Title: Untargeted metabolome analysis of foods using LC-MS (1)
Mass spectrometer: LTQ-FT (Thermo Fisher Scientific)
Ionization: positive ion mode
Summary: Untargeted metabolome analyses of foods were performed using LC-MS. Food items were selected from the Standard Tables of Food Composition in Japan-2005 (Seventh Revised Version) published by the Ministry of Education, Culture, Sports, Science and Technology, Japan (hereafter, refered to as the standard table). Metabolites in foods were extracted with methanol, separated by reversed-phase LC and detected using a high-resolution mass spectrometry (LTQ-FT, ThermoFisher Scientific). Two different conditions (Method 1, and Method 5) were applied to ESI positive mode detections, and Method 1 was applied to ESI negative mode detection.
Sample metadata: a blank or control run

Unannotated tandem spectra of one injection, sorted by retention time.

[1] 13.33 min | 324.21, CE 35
212.09 3
268.14 100

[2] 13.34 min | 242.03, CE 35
200.88 100
210.16 4
218.78 3
223.99 14

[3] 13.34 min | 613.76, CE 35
283.20 100

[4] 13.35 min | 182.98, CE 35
141.88 100

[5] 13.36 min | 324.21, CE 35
268.18 100

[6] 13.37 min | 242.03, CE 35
149.20 6
154.09 5
200.88 100
204.94 9

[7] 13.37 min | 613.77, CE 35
282.19 16
578.95 100

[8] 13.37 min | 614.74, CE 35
247.78 17
568.11 18
575.98 100

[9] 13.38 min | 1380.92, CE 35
1040.96 100

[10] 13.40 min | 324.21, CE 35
268.25 100

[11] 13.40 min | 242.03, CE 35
76.01 6
200.87 100
206.14 6
221.08 5
224.14 5

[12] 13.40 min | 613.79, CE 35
202.07 30
567.02 100
577.78 67
